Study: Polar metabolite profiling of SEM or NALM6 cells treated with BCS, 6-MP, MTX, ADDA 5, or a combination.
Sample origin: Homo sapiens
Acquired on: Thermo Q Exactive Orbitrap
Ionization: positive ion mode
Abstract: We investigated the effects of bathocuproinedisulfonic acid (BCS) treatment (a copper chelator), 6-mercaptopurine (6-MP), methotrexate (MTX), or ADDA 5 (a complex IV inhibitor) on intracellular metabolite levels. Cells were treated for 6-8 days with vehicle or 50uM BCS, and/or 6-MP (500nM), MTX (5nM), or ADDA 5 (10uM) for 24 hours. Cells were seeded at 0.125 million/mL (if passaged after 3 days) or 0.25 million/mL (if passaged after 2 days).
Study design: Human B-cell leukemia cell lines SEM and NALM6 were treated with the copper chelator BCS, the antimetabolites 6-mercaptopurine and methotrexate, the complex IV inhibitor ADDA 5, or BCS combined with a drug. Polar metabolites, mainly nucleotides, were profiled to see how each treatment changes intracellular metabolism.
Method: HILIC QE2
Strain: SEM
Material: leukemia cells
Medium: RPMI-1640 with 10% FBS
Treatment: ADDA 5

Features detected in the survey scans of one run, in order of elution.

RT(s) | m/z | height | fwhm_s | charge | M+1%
8 | 119.081 | 1.6e6 | 8 | - | -
8 | 86.073 | 3.0e5 | 9 | - | -
11 | 152.118 | 4.0e5 | 11 | - | -
14 | 124.083 | 1.5e6 | 12 | - | -
14 | 196.119 | 1.4e6 | 9 | - | -
14 | 202.109 | 1.3e6 | 11 | - | -
14 | 119.081 | 1.3e6 | 5 | - | -
14 | 166.097 | 1.1e6 | 9 | - | -
14 | 197.103 | 8.8e5 | 9 | - | -
14 | 130.097 | 7.1e5 | 12 | - | -
14 | 220.119 | 4.9e5 | 11 | - | -
14 | 124.123 | 4.4e5 | 9 | - | -
14 | 100.050 | 3.5e5 | 15 | - | -
14 | 176.106 | 1.8e5 | 8 | - | -
14 | 174.090 | 1.6e5 | 11 | - | -
16 | 112.050 | 1.6e6 | 11 | - | -
16 | 107.060 | 1.5e6 | 8 | - | -
16 | 124.051 | 1.1e6 | 12 | - | -
16 | 96.056 | 7.3e5 | 8 | - | -
16 | 99.068 | 5.2e5 | 14 | - | -
16 | 72.068 | 5.2e5 | 8 | - | -
16 | 96.068 | 4.5e5 | 8 | - | -
16 | 721.505 | 3.3e5 | 8 | 1 | 41
16 | 82.048 | 3.0e5 | 9 | - | -
16 | 98.074 | 2.9e5 | 12 | - | -
16 | 222.135 | 2.6e5 | 8 | - | -
16 | 185.103 | 2.6e5 | 18 | - | -
16 | 224.114 | 2.5e5 | 12 | - | -
16 | 209.103 | 2.1e5 | 14 | - | -
16 | 233.114 | 1.9e5 | 9 | - | -
16 | 461.358 | 1.4e5 | 6 | - | -
18 | 460.203 | 2.6e5 | 15 | - | -
18 | 234.077 | 1.7e5 | 14 | - | -
18 | 208.169 | 1.3e5 | 14 | - | -
19 | 270.102 | 2.8e5 | 17 | - | -
19 | 239.139 | 2.6e5 | 15 | - | -
25 | 128.953 | 3.4e5 | 15 | - | -
30 | 87.092 | 1.3e6 | 6 | - | -
30 | 112.087 | 1.0e6 | 8 | - | -
30 | 115.123 | 1.3e5 | 12 | - | -
31 | 99.068 | 2.8e5 | 5 | - | -
33 | 142.097 | 1.7e6 | 8 | - | -
33 | 119.081 | 1.5e6 | 6 | - | -
33 | 124.083 | 1.4e6 | 12 | - | -
33 | 101.034 | 6.3e5 | 6 | - | -
33 | 124.050 | 5.4e5 | 11 | - | -
33 | 115.050 | 5.3e5 | 6 | - | -
33 | 96.056 | 3.3e5 | 9 | - | -
33 | 129.121 | 1.5e5 | 9 | - | -
33 | 139.106 | 1.4e5 | 15 | - | -
36 | 74.096 | 4.9e5 | 12 | - | -
36 | 120.066 | 4.9e5 | 38 | - | -
36 | 102.055 | 4.5e5 | 20 | - | -
36 | 104.071 | 3.0e5 | 8 | - | -
36 | 721.504 | 1.9e5 | 9 | 1 | 46
36 | 461.358 | 1.8e5 | 8 | - | -
36 | 144.175 | 1.8e5 | 33 | - | -
36 | 154.134 | 1.4e5 | 23 | - | -
37 | 100.112 | 5.7e5 | 11 | - | -
37 | 237.196 | 4.7e5 | 8 | - | -
37 | 124.123 | 3.8e5 | 26 | - | -
37 | 172.133 | 1.8e5 | 18 | - | -
37 | 112.076 | 1.6e5 | 26 | - | -
37 | 239.149 | 1.5e5 | 57 | - | -
37 | 124.104 | 1.5e5 | 14 | - | -
37 | 102.128 | 1.4e5 | 8 | - | -
39 | 124.082 | 1.6e6 | 36 | - | -
39 | 101.035 | 1.6e6 | 6 | - | -
39 | 76.039 | 1.6e6 | 6 | - | -
39 | 99.079 | 1.4e6 | 6 | - | -
39 | 86.079 | 1.4e6 | 11 | - | -
39 | 115.050 | 1.4e6 | 6 | - | -
39 | 82.053 | 1.3e6 | 6 | - | -
39 | 98.047 | 9.0e5 | 8 | - | -
39 | 115.087 | 8.7e5 | 11 | - | -
39 | 86.084 | 7.8e5 | 12 | - | -
39 | 100.087 | 6.8e5 | 11 | - | -
39 | 99.092 | 6.0e5 | 17 | - | -
39 | 126.093 | 4.8e5 | 15 | - | -
39 | 99.068 | 4.5e5 | 6 | - | -
39 | 121.063 | 3.5e5 | 30 | - | -
39 | 98.068 | 3.4e5 | 9 | - | -
39 | 86.072 | 2.4e5 | 11 | - | -
39 | 104.090 | 1.6e5 | 17 | - | -
40 | 107.060 | 1.2e6 | 6 | - | -
40 | 156.077 | 7.0e5 | 20 | - | -
40 | 135.081 | 2.0e5 | 35 | - | -
42 | 233.114 | 3.7e5 | 8 | - | -
42 | 247.130 | 2.9e5 | 8 | - | -
42 | 203.104 | 2.5e5 | 17 | - | -
42 | 191.129 | 2.5e5 | 9 | - | -
42 | 218.140 | 2.2e5 | 33 | - | -
42 | 187.098 | 2.2e5 | 9 | - | -
42 | 173.082 | 1.9e5 | 39 | - | -
42 | 116.071 | 1.7e5 | 54 | - | -
42 | 191.112 | 1.5e5 | 17 | - | -
42 | 160.072 | 1.4e5 | 32 | - | -
42 | 114.055 | 1.3e5 | 17 | - | -
43 | 161.082 | 1.6e6 | 86 | - | -
43 | 202.109 | 1.6e6 | 108 | - | -
43 | 177.113 | 6.7e5 | 9 | - | -
43 | 120.056 | 5.7e5 | 105 | - | -
43 | 231.135 | 5.3e5 | 8 | - | -
43 | 219.135 | 4.9e5 | 17 | - | -
43 | 243.135 | 4.2e5 | 15 | - | -
43 | 152.016 | 3.9e5 | 48 | - | -
43 | 179.129 | 3.6e5 | 8 | - | -
43 | 205.120 | 3.2e5 | 8 | - | -
43 | 235.130 | 3.0e5 | 9 | - | -
43 | 103.050 | 2.1e5 | 15 | - | -
43 | 171.088 | 2.1e5 | 8 | - | -
43 | 234.135 | 2.0e5 | 11 | - | -
43 | 261.145 | 1.9e5 | 12 | - | -
43 | 199.083 | 1.6e5 | 21 | - | -
43 | 185.140 | 1.4e5 | 11 | - | -
43 | 146.071 | 1.4e5 | 42 | - | -
43 | 224.150 | 1.4e5 | 11 | - | -
43 | 193.128 | 1.3e5 | 23 | - | -
45 | 124.051 | 8.8e5 | 21 | - | -
45 | 73.076 | 8.3e5 | 8 | - | -
45 | 124.094 | 5.0e5 | 24 | - | -
45 | 116.082 | 4.9e5 | 11 | - | -
45 | 102.066 | 4.6e5 | 12 | - | -
45 | 89.071 | 3.9e5 | 12 | - | -
45 | 213.098 | 3.1e5 | 12 | - | -
45 | 101.107 | 1.8e5 | 18 | - | -
45 | 91.050 | 1.5e5 | 21 | - | -
49 | 179.027 | 3.1e5 | 11 | - | -
49 | 140.016 | 2.1e5 | 30 | - | -
49 | 108.044 | 1.7e5 | 24 | - | -
49 | 193.043 | 1.4e5 | 32 | - | -
51 | 214.109 | 1.4e5 | 17 | - | -
51 | 137.090 | 1.4e5 | 24 | - | -
52 | 98.074 | 3.3e5 | 15 | - | -
52 | 137.107 | 1.9e5 | 8 | - | -
52 | 109.063 | 1.8e5 | 78 | - | -
54 | 196.119 | 1.5e6 | 108 | 1 | 10
54 | 119.081 | 1.5e6 | 6 | - | -
54 | 86.084 | 6.4e5 | 11 | - | -
54 | 135.079 | 2.3e5 | 54 | - | -
54 | 203.112 | 1.8e5 | 29 | - | -
54 | 88.095 | 1.6e5 | 11 | - | -
54 | 162.085 | 1.3e5 | 26 | - | -
55 | 82.053 | 1.3e6 | 14 | - | -
55 | 113.107 | 3.8e5 | 21 | - | -
55 | 176.106 | 2.1e5 | 11 | - | -
55 | 162.090 | 2.0e5 | 30 | - | -
55 | 139.070 | 1.7e5 | 35 | - | -
57 | 124.091 | 1.3e6 | 69 | - | -
58 | 99.079 | 1.4e6 | 15 | - | -
58 | 98.047 | 1.0e6 | 17 | - | -
60 | 87.055 | 1.3e6 | 5 | - | -
60 | 460.203 | 2.4e5 | 9 | - | -
60 | 82.065 | 1.9e5 | 17 | - | -
60 | 133.061 | 1.9e5 | 51 | - | -
61 | 107.060 | 1.4e6 | 8 | - | -
61 | 100.087 | 1.3e6 | 6 | - | -
61 | 115.087 | 1.1e6 | 5 | - | -
61 | 124.051 | 9.1e5 | 11 | - | -
61 | 99.092 | 8.2e5 | 12 | - | -
61 | 109.076 | 8.0e5 | 9 | - | -
61 | 296.131 | 7.7e5 | 8 | 1 | 16
61 | 420.331 | 7.5e5 | 8 | 1 | 28
61 | 99.068 | 5.6e5 | 20 | - | -
61 | 96.056 | 5.5e5 | 14 | - | -
61 | 96.068 | 4.9e5 | 8 | - | -
61 | 237.196 | 4.6e5 | 8 | - | -
61 | 84.044 | 4.5e5 | 6 | - | -
61 | 90.055 | 4.4e5 | 11 | - | -
61 | 97.063 | 4.1e5 | 18 | - | -
61 | 721.505 | 3.3e5 | 8 | - | -
61 | 86.073 | 2.7e5 | 9 | - | -
61 | 232.119 | 2.6e5 | 29 | - | -
61 | 195.135 | 2.0e5 | 30 | - | -
61 | 124.100 | 2.0e5 | 27 | - | -
61 | 399.250 | 1.9e5 | 15 | - | -
61 | 207.135 | 1.9e5 | 24 | - | -
61 | 192.138 | 1.8e5 | 18 | - | -
61 | 160.108 | 1.7e5 | 9 | - | -
61 | 124.040 | 1.7e5 | 47 | - | -
64 | 124.022 | 2.1e5 | 41 | - | -
66 | 216.124 | 2.9e5 | 15 | - | -
66 | 205.108 | 2.6e5 | 21 | - | -
66 | 139.061 | 2.4e5 | 17 | - | -
66 | 208.156 | 2.1e5 | 21 | - | -
66 | 241.119 | 1.6e5 | 26 | - | -
66 | 259.130 | 1.5e5 | 74 | - | -
66 | 196.156 | 1.5e5 | 74 | - | -
66 | 141.102 | 1.3e5 | 44 | - | -
67 | 124.073 | 2.0e5 | 20 | - | -
67 | 140.078 | 1.4e5 | 26 | - | -
69 | 124.051 | 9.6e5 | 6 | - | -
69 | 72.068 | 9.2e5 | 20 | - | -
69 | 124.102 | 2.0e5 | 26 | - | -
69 | 234.098 | 1.6e5 | 18 | - | -
69 | 124.099 | 1.6e5 | 20 | - | -
69 | 112.063 | 1.4e5 | 38 | - | -
70 | 107.060 | 1.7e6 | 17 | - | -
70 | 124.092 | 1.6e6 | 84 | - | -
70 | 124.082 | 1.3e6 | 12 | - | -
